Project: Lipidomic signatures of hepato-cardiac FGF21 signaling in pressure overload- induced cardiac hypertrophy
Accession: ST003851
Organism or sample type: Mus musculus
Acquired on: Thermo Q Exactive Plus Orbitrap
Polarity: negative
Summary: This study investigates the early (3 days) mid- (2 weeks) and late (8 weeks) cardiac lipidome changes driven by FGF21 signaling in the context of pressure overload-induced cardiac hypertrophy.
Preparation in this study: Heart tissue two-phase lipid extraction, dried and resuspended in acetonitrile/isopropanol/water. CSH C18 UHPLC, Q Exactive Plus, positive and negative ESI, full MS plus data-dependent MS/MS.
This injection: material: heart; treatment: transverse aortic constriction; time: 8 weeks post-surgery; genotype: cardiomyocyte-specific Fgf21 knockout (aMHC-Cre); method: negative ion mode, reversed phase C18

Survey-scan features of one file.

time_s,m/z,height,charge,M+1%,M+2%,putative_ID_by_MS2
326,242.9056,6.8e5,-,-,-,
326,745.5038,1.1e7,1,44,10,
326,862.5613,1.5e6,1,54,15,
330,748.4931,9.9e5,1,44,15,
330,858.5663,9.5e5,1,51,13,
331,159.8926,5.9e5,-,-,-,
332,826.5617,2.0e7,1,51,14,
332,871.5351,8.8e5,1,54,14,PI 37:4; C46H81O13P [M-H]-
332,812.5458,8.2e5,1,51,14,
336,744.4984,6.5e5,-,-,-,
338,812.5249,2.0e6,1,52,13,C47H76NO8P [M-H]-
339,762.5089,6.1e6,1,45,12,
339,246.8236,6.9e5,-,-,-,
340,736.4933,1.0e6,1,46,11,PE 36:5; C41H72NO8P [M-H]-
342,240.8250,4.7e5,-,-,-,
343,243.8240,5.1e5,1,7,55,
343,244.8970,5.0e5,-,-,-,
343,774.5088,2.3e6,1,46,13,PE 39:7; C44H74NO8P [M-H]-
343,200.8580,1.5e6,-,-,-,
343,243.8992,1.1e6,1,6,35,
343,242.9056,6.7e5,-,-,-,
343,244.8228,4.9e5,-,-,-,
343,199.8502,4.4e5,-,-,-,
344,788.5246,3.3e6,1,47,13,
344,160.8915,5.9e5,-,-,-,
345,838.5613,4.0e5,1,55,-,
346,788.5452,1.6e6,1,42,8,
349,204.9395,7.1e5,-,-,-,
351,747.5663,1.7e7,1,45,10,
351,162.8919,2.2e6,-,-,-,
351,790.5403,1.6e6,1,58,13,
351,187.8875,1.2e6,-,-,-,
351,156.8933,1.2e6,-,-,-,
351,188.8864,1.1e6,-,-,-,
351,158.8916,8.3e5,-,-,-,
351,222.8774,8.2e5,-,-,-,
351,161.8926,8.0e5,-,-,-,
351,164.8941,7.3e5,-,-,-,
351,189.8878,7.0e5,-,-,-,
351,158.8846,6.9e5,-,-,-,
351,806.5257,6.8e5,1,25,-,
351,729.6157,6.4e5,1,61,-,
351,202.9386,5.5e5,-,-,-,
351,201.9399,5.0e5,-,-,-,
351,219.8778,4.5e5,-,-,-,
351,216.8787,4.4e5,-,-,-,
351,198.9408,4.1e5,-,-,-,
351,203.9400,4.0e5,-,-,-,
352,850.5607,2.0e8,1,52,15,
352,190.8871,1.6e6,-,-,-,
352,160.8913,1.4e6,-,-,-,
352,161.8841,1.1e6,-,-,-,
352,184.8884,9.6e5,-,-,-,
352,155.8855,6.5e5,-,-,-,
352,159.8834,6.2e5,-,-,-,
352,192.8892,6.1e5,-,-,-,
352,840.5332,5.5e5,1,58,23,
352,160.8848,4.7e5,-,-,-,
352,221.8778,4.1e5,-,-,-,
353,159.8924,1.2e6,-,-,-,
354,158.8918,5.4e5,-,-,-,
355,770.5135,5.2e7,1,48,13,C45H74NO7P [M-H]-
355,909.5504,9.1e6,1,57,16,
355,738.5085,7.9e6,1,42,12,PE 36:4; C41H74NO8P [M-H]-
355,804.5189,5.8e6,1,47,-,
355,563.2274,2.1e6,1,29,44,
355,561.2266,1.7e6,-,-,-,
355,560.2282,1.6e6,-,-,-,
355,557.2289,1.2e6,-,-,-,
355,501.2678,1.2e6,-,-,-,
355,562.2288,1.1e6,-,-,-,
355,867.5511,1.0e6,1,62,28,
355,559.2271,7.2e5,-,-,-,
355,485.2728,6.7e5,-,-,-,
355,964.5375,5.7e5,1,59,31,
357,870.4386,2.5e6,1,58,22,
357,830.5350,2.1e6,1,51,16,
357,886.4335,1.5e6,1,70,21,
357,946.3948,4.4e5,-,-,-,
358,156.8936,7.8e5,-,-,-,
361,750.5295,1.1e6,1,42,10,PC 30:0; C38H76NO8P [M+HCOO]-
364,876.5767,1.3e7,1,54,16,PC 40:7; C48H82NO8P [M+HCOO]-
364,744.4981,5.0e5,-,-,-,
365,156.8935,5.7e5,-,-,-,
367,158.0810,4.2e5,1,10,-,
367,773.5820,2.0e6,1,44,9,SM 36:2;O2; C41H81N2O6P [M+HCOO]-
368,200.8579,6.5e5,-,-,-,
370,834.5301,2.5e7,1,52,15,PS 40:6; C46H78NO10P [M-H]-
371,934.4553,7.3e5,1,57,41,
374,776.5447,1.8e6,1,50,12,
374,732.4981,7.5e5,1,47,14,
374,180.8584,4.9e5,-,-,-,
374,790.7017,4.5e5,-,-,-,
377,892.5350,2.5e6,1,59,19,
377,902.5913,4.8e5,1,55,-,PC 42:8; C50H84NO8P [M+HCOO]-
379,885.5500,1.1e8,1,53,15,
379,766.5394,6.9e5,1,38,-,
380,985.4751,8.8e5,1,69,26,
381,826.5608,5.9e7,1,51,14,
381,938.3891,1.2e6,-,-,-,
381,934.3896,7.6e5,-,-,-,
381,762.5083,1.8e8,1,48,12,PE 38:6; C43H74NO8P [M-H]-
381,937.3891,8.7e5,-,-,-,
382,940.3890,1.4e6,1,55,46,
382,821.5344,1.1e6,1,53,17,
383,862.4333,6.0e6,1,55,19,
383,911.5659,2.1e6,1,53,17,PI 40:5; C49H85O13P [M-H]-
383,939.3903,1.0e6,-,-,-,
383,936.3892,5.2e5,-,-,-,
384,746.5137,1.4e6,-,-,-,
386,852.5764,1.8e7,1,53,13,PC 38:5; C46H82NO8P [M+HCOO]-
386,720.4979,1.3e6,1,70,21,C41H72NO7P [M-H]-
390,888.4493,3.6e6,1,64,21,
390,966.4045,1.2e6,1,46,39,
390,864.5769,6.4e5,1,50,-,PC 39:6; C47H82NO8P [M+HCOO]-
390,960.4052,5.1e5,1,55,69,
391,788.5243,8.2e7,1,50,13,PE 40:7; C45H76NO8P [M-H]-
391,749.5815,1.4e6,1,48,13,SM 34:0;O2; C39H81N2O6P [M+HCOO]-
391,964.4045,8.1e5,1,78,-,
391,963.4050,7.9e5,-,-,-,
391,772.5291,5.8e5,-,-,-,
392,923.3987,5.0e5,1,69,-,
392,922.3997,4.1e5,-,-,-,
393,861.5500,1.1e7,1,47,15,
393,847.4435,3.1e6,1,48,17,
394,925.3992,6.9e5,1,34,41,
395,747.5190,6.1e7,1,41,11,PG 34:1; C40H77O10P [M-H]-
395,834.5660,2.2e7,1,50,13,
396,802.5611,7.9e7,1,47,13,
396,158.9741,1.6e6,-,-,-,
397,742.5403,8.5e5,1,40,-,
398,810.5294,2.3e6,1,47,15,
399,752.5498,2.9e6,1,50,11,
399,159.8925,5.3e5,-,-,-,
400,158.9742,1.7e6,1,5,-,
401,204.9395,5.0e5,-,-,-,
401,836.5452,9.6e5,-,-,-,
403,156.8935,4.6e5,-,-,-,
404,837.5489,5.0e5,-,-,-,
405,722.5139,1.3e6,1,42,12,
406,864.5767,7.6e6,1,54,15,PC 39:6; C47H82NO8P [M+HCOO]-
406,848.5454,5.8e6,1,53,-,
406,814.5403,1.5e6,1,53,14,PE 42:8; C47H78NO8P [M-H]-
407,860.5816,2.2e6,1,55,18,
407,761.5820,1.7e6,1,44,10,
408,828.5772,1.8e7,1,49,13,
408,190.8873,5.8e5,-,-,-,
409,738.5091,1.7e7,1,43,11,
409,838.4337,6.2e5,1,53,15,
409,797.5347,5.1e5,1,58,12,PG 38:4; C44H79O10P [M-H]-
413,190.8873,5.6e5,-,-,-,
414,764.5441,1.3e6,1,45,12,
414,787.5334,5.9e5,-,-,-,
416,836.5819,7.0e6,1,49,14,
416,786.5299,1.3e6,-,-,-,PS 36:2; C42H78NO10P [M-H]-
418,156.8935,4.5e5,-,-,-,
420,776.5245,8.9e5,1,54,13,
421,764.5249,1.9e7,1,48,12,
421,864.4500,4.3e5,1,55,19,
422,878.5927,5.3e5,1,53,18,PC 40:6; C48H84NO8P [M+HCOO]-
424,887.5663,3.1e6,1,52,15,PI 38:3; C47H85O13P [M-H]-
424,852.5767,2.9e6,1,54,28,PC 38:5; C46H82NO8P [M+HCOO]-
424,862.5974,9.3e5,1,52,15,C48H84NO7P [M+HCOO]-
424,200.8580,6.9e5,-,-,-,
427,714.5086,1.0e7,1,42,9,
427,790.5398,1.3e6,1,46,16,PE 40:6; C45H78NO8P [M-H]-
427,814.4334,5.9e5,1,45,14,
427,1462.0278,4.3e5,1,108,52,
429,810.5659,3.0e6,1,49,18,C44H80NO7P [M+HCOO]-
429,862.4339,7.5e5,1,64,-,
429,895.4429,5.0e5,-,-,-,
430,746.5141,1.6e8,1,50,13,
430,844.4439,6.0e5,1,66,-,
430,790.5610,5.6e5,-,-,-,
431,846.4386,1.2e7,1,57,18,
431,1494.0330,3.5e6,1,89,45,
431,924.3945,2.4e6,1,44,45,
431,922.3945,1.9e6,1,85,-,
431,921.3947,1.9e6,-,-,-,
431,918.3953,1.3e6,1,50,55,
433,180.8584,4.5e5,-,-,-,
434,894.5666,4.1e5,1,70,-,
435,836.5817,2.7e6,-,-,-,
436,899.5664,6.5e5,1,52,17,PI 39:4; C48H85O13P [M-H]-
437,776.5242,1.5e7,1,48,13,PE 39:6; C44H76NO8P [M-H]-
437,876.4495,7.2e5,1,64,16,
437,180.8584,6.4e5,-,-,-,
439,840.5766,3.2e6,1,47,12,
439,824.5456,1.4e6,1,48,-,
440,740.5247,7.2e6,1,47,11,
440,840.4496,4.3e5,1,43,-,
441,950.4101,9.4e5,1,43,46,
441,944.4108,4.9e5,1,62,66,
442,772.5297,6.4e7,1,50,13,C45H76NO7P [M-H]-
442,872.4547,3.9e6,1,59,21,
442,948.4100,7.6e5,1,88,-,
442,947.4103,7.3e5,-,-,-,
442,745.6111,6.2e5,1,48,-,
444,802.5401,5.3e5,1,53,18,C46H77NO8P-
445,921.4587,5.7e5,1,58,-,
